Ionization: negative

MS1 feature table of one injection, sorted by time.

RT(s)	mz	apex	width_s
7	305.781	1.9e1	6
9	144.900	2.3e1	22
11	187.894	9.1e0	5
13	304.788	2.7e1	9
13	148.905	1.3e1	8
14	145.899	1.2e1	17
14	233.819	1.0e1	4
14	307.857	4.1e0	10
14	496.691	4.0e0	9
15	183.014	5.1e0	12
15	435.688	3.0e0	6
16	302.786	2.4e1	6
17	307.790	1.5e1	10
17	344.858	9.1e0	11
18	192.881	7.1e0	8
19	104.932	3.0e0	12
19	243.819	3.0e0	8
20	102.933	6.3e0	15
20	530.710	5.1e0	12
20	188.887	5.1e0	9
21	300.793	1.6e1	13
21	146.936	1.0e1	11
21	540.739	6.1e0	7
22	308.784	2.1e1	11
22	242.863	7.1e0	8
23	451.669	4.1e0	12
23	104.932	3.0e0	12
24	299.788	1.2e1	10
24	137.011	1.1e1	11
26	391.705	5.7e0	9
26	572.710	3.2e0	7
27	396.841	1.2e1	12
27	136.894	6.1e0	11
27	305.872	5.1e0	6
27	379.692	4.1e0	5
28	307.788	1.9e1	9
28	146.897	1.8e1	13
28	483.685	7.1e0	7
29	148.900	1.0e1	4
29	418.787	7.1e0	5
29	202.899	6.1e0	8
30	190.889	1.1e1	11
30	187.891	6.1e0	7
31	322.763	7.1e0	7
31	363.735	6.1e0	9
32	305.786	1.9e1	10
32	220.832	1.2e1	9
32	270.867	1.0e1	8
32	446.763	4.7e0	10
33	303.780	1.3e1	10
34	142.896	1.5e1	9
34	340.864	7.3e0	11
35	145.900	1.2e1	9
35	116.933	8.6e0	8
36	214.829	8.0e0	7
36	103.920	7.1e0	10
37	144.897	2.3e1	18
37	308.788	2.3e1	5
37	115.922	5.1e0	16
38	302.784	2.1e1	7
55	945.113	3.0e1	9
56	468.994	2.8e1	5
58	297.999	3.2e1	5
58	257.896	2.2e1	13
59	173.009	2.9e1	9
59	299.998	2.9e1	5
60	404.937	2.6e1	6
60	618.984	1.8e1	6
61	260.899	2.7e1	8
62	112.989	2.4e1	11
62	247.938	2.4e1	10
63	161.894	3.0e1	9
63	302.949	2.5e1	9
63	201.865	2.2e1	5
63	399.782	1.7e1	6
64	200.935	1.1e1	12
66	408.794	2.0e1	5
66	401.788	1.8e1	7
66	146.902	1.7e1	9
67	196.974	2.9e1	9
67	400.788	2.7e1	7
67	262.931	2.6e1	6
67	142.898	1.2e1	8
68	250.947	3.2e1	12
68	402.791	3.1e1	8
68	254.081	1.4e1	11
68	116.965	1.1e1	10
68	434.956	1.0e1	7
69	398.789	2.1e1	10
69	405.793	1.8e1	9
69	433.963	1.8e1	8
69	242.863	1.1e1	17
70	242.868	1.7e1	14
71	143.899	1.5e1	21
71	302.794	9.1e0	11
72	303.788	1.2e1	6
73	122.969	3.2e1	21
74	388.865	1.1e1	9
74	304.793	1.1e1	7
75	144.897	2.1e1	5
78	669.977	2.4e1	6
78	145.016	2.0e1	11
78	137.010	1.5e1	14
79	439.050	3.3e1	14
79	452.038	1.9e1	5
79	440.035	1.5e1	5
80	550.825	1.0e1	9
82	463.793	2.5e1	10
82	465.794	1.4e1	7
83	685.987	3.1e1	6
83	436.953	2.3e1	5
84	566.840	2.7e1	7
84	544.833	1.8e1	8
85	676.896	1.6e1	8
86	679.924	2.6e1	10
86	627.991	2.5e1	7
86	556.014	2.3e1	6
86	427.966	1.7e1	7
86	419.811	1.0e1	8
87	795.964	3.2e1	7
87	489.882	3.0e1	5
87	547.835	2.6e1	8
87	611.943	2.3e1	7
87	457.792	2.0e1	11
87	430.959	1.8e1	6
88	296.895	2.6e1	4
88	601.790	2.2e1	10
88	173.011	2.1e1	10
88	199.939	2.0e1	8
88	158.960	1.4e1	6
89	908.037	2.4e1	6
89	544.851	2.3e1	10
89	301.978	2.0e1	10
89	332.958	1.9e1	13
89	155.953	1.5e1	19
89	116.963	8.1e0	16
90	327.954	2.9e1	5
90	568.847	2.9e1	12
90	334.891	2.5e1	7
90	170.003	2.3e1	8
90	147.031	2.1e1	7
90	651.899	1.6e1	6
90	213.998	1.4e1	4
91	247.943	3.1e1	8
91	200.944	2.9e1	9
91	302.895	2.8e1	6
91	297.892	2.7e1	12
91	552.833	2.2e1	12
92	935.898	3.0e1	5
92	332.898	2.7e1	11
92	580.979	2.6e1	5
92	917.944	1.7e1	7
92	417.804	1.6e1	10
93	331.900	2.9e1	6
93	753.946	2.9e1	10
93	466.800	2.1e1	17
94	290.981	2.6e1	10
94	927.003	2.1e1	5
94	523.930	1.4e1	10
95	922.006	2.8e1	5
95	927.998	2.5e1	6
95	1363.056	1.4e1	5
96	452.036	2.9e1	9
96	178.020	2.7e1	8
96	875.095	2.7e1	7
96	438.355	2.2e1	10
97	163.890	1.0e1	9
98	621.010	3.0e1	7
98	639.885	2.8e1	7
99	128.035	3.3e1	10
99	565.054	1.1e1	8
99	244.864	8.1e0	7
101	148.900	8.1e0	16
103	350.855	1.0e1	8
103	301.785	7.1e0	8
104	304.062	1.8e1	7
104	306.081	1.0e1	7
105	302.787	1.3e1	14
105	306.781	1.0e1	9
105	145.903	7.6e0	6
106	140.900	1.3e1	10
109	306.788	1.1e1	7
109	142.893	9.1e0	11
110	102.933	9.1e0	7
110	392.828	6.1e0	8
111	164.894	3.3e1	40
111	406.948	1.5e1	11
113	693.040	1.1e1	5
114	178.847	1.0e1	8
116	639.067	2.0e1	6
117	637.074	1.6e1	9
119	247.934	1.2e1	5
120	827.259	1.4e1	4
127	163.896	9.1e0	8
127	116.965	5.1e0	4
128	146.899	2.2e1	9
129	142.895	1.2e1	9
129	190.889	1.2e1	9
130	161.897	2.7e1	9
130	401.108	2.2e1	3
133	302.788	2.1e1	7
133	143.900	1.4e1	17
134	140.903	1.6e1	7
134	116.932	1.2e1	5
134	296.787	5.1e0	10
135	302.783	1.6e1	8
137	240.869	9.6e0	16
138	305.787	1.0e1	13
139	479.041	3.0e1	9
139	146.899	1.9e1	21
142	178.848	1.1e1	18
142	148.903	1.1e1	7
143	178.843	9.1e0	16
146	246.937	2.3e1	4
147	116.927	9.1e0	13
148	306.788	1.5e1	17
153	859.108	3.2e1	4
153	1012.998	3.1e1	3
153	532.952	3.0e1	5
153	520.962	2.7e1	8
154	624.107	2.8e1	6
155	575.936	1.0e1	4
157	143.901	1.6e1	16
159	246.940	2.7e1	8
159	247.943	1.4e1	8
160	180.868	6.1e0	8
161	108.022	2.0e1	5
161	152.012	1.8e1	6
161	328.923	8.1e0	5
162	307.782	1.1e1	6
164	158.893	2.9e1	16
165	144.894	2.0e1	12
166	144.900	2.0e1	12
166	308.788	1.0e1	10
168	142.895	1.5e1	10
169	137.013	1.0e1	7
170	250.944	3.1e1	7
171	145.897	1.2e1	19
171	217.827	5.1e0	10
172	121.030	1.9e1	6
173	151.042	1.7e1	6
174	148.903	1.3e1	12
177	158.896	3.0e1	12
177	143.899	1.9e1	20
178	144.898	1.7e1	7
178	116.928	1.2e1	11
178	301.790	7.1e0	8
180	178.851	1.3e1	8
180	145.901	1.1e1	7
181	158.892	3.0e1	10
182	137.010	1.9e1	22
185	247.940	1.5e1	12
186	490.971	2.0e1	5
187	476.520	3.1e1	7
187	1010.981	3.1e1	8
187	250.947	2.9e1	14
187	862.127	2.8e1	4
188	246.937	2.2e1	19
190	146.900	2.3e1	28
193	438.062	2.7e1	5
193	469.013	1.7e1	8
193	247.933	1.2e1	11
195	859.126	2.9e1	6
197	246.940	2.3e1	5
198	302.780	1.3e1	8
206	144.895	1.6e1	7
207	116.929	1.3e1	12
207	143.899	1.3e1	12
209	148.901	1.2e1	21
210	190.891	1.7e1	10
210	343.106	1.4e1	5
212	479.037	3.1e1	7
213	140.901	1.3e1	22
214	146.901	2.3e1	27
214	447.060	2.2e1	5
215	143.896	1.7e1	17
215	137.011	1.2e1	15
217	144.897	2.4e1	7
218	828.145	3.2e1	3
218	825.124	2.3e1	5
218	306.787	1.3e1	8
218	247.941	1.2e1	8
221	389.131	2.1e1	5
223	178.842	1.6e1	11
224	158.892	3.1e1	21
224	116.931	1.4e1	18
227	613.126	1.3e1	6
228	246.937	1.5e1	7
228	247.936	1.0e1	7
230	143.900	1.6e1	13
233	521.174	2.2e1	8
237	714.067	2.1e1	7
237	144.895	1.6e1	6
239	611.090	3.3e1	7
239	176.845	1.2e1	7
239	137.011	9.1e0	6
240	178.850	1.9e1	10
242	250.944	2.7e1	29
242	161.893	2.7e1	21
242	246.938	2.3e1	24
243	158.896	2.7e1	6
243	146.899	2.4e1	45
244	747.249	2.7e1	9
249	680.069	3.3e1	6
249	754.005	1.6e1	8
250	116.927	1.6e1	11
251	248.941	2.0e1	6
252	391.140	2.4e1	6
252	308.792	1.0e1	8
253	491.044	2.4e1	5
253	643.055	1.2e1	7
253	700.098	1.2e1	8
253	148.901	1.1e1	16
254	608.115	2.0e1	7
254	843.991	8.1e0	9
256	116.929	1.8e1	8
259	140.898	1.6e1	8
259	137.011	1.4e1	9
260	905.236	2.8e1	6
264	606.123	2.8e1	7
265	1475.135	2.9e1	5
265	1062.049	1.8e1	5
266	1104.028	2.6e1	9
267	1503.108	3.2e1	4
267	1966.228	2.6e1	5
267	726.925	2.1e1	9
268	693.014	3.2e1	6
268	845.997	3.0e1	7
268	607.962	2.7e1	10
268	242.854	2.6e1	7
269	599.953	2.9e1	7
269	248.853	2.6e1	7
270	400.966	2.7e1	5
271	250.940	1.7e1	6
271	581.999	1.6e1	4
272	248.941	2.1e1	23
273	143.898	1.9e1	5
274	115.920	1.0e1	5
275	246.942	2.0e1	10
277	492.045	2.2e1	5
278	769.055	2.2e1	7
278	1006.227	1.9e1	7
279	1047.171	3.3e1	11
279	1029.157	1.9e1	7
280	618.123	2.9e1	5
280	945.246	2.7e1	7
280	724.035	2.6e1	8
281	1005.226	3.1e1	7
281	248.946	1.8e1	11
281	1117.135	1.2e1	8
284	142.901	1.2e1	6
286	659.966	2.7e1	7
286	679.062	2.1e1	9
286	546.133	1.1e1	8
287	116.929	2.3e1	20
288	158.894	2.9e1	20
289	640.986	1.1e1	9
291	914.368	1.8e1	8
291	240.862	1.6e1	21
292	447.056	2.6e1	10
292	658.958	2.4e1	10
292	180.845	1.0e1	9
293	593.026	3.1e1	6
294	545.137	2.4e1	10
294	137.012	1.5e1	10
294	148.899	9.1e0	7
295	250.947	1.7e1	5
298	304.788	1.2e1	7
299	955.220	3.1e1	5
299	957.173	2.6e1	6
299	973.202	1.7e1	5
300	920.227	3.2e1	8
300	176.853	1.2e1	10
301	145.903	1.0e1	9
302	1085.359	2.0e1	6
303	883.151	1.5e1	9
303	190.889	1.2e1	11
303	244.864	8.1e0	9
304	158.892	2.7e1	20
304	248.940	2.4e1	37
305	492.117	3.1e1	8
305	247.939	1.1e1	11
306	567.195	7.0e0	6
307	144.898	2.0e1	32
308	143.901	2.0e1	14
308	471.188	1.7e1	9
308	145.898	1.1e1	5
309	302.787	1.4e1	10
311	751.273	1.1e1	9
312	115.921	9.1e0	8
313	802.198	3.1e1	3
313	246.937	1.5e1	10
314	240.866	1.7e1	5
316	847.162	3.2e1	5
320	158.894	3.3e1	32
320	306.790	1.3e1	9
321	137.010	1.2e1	6
322	144.899	2.3e1	10
323	302.784	1.0e1	6
324	977.233	2.4e1	11
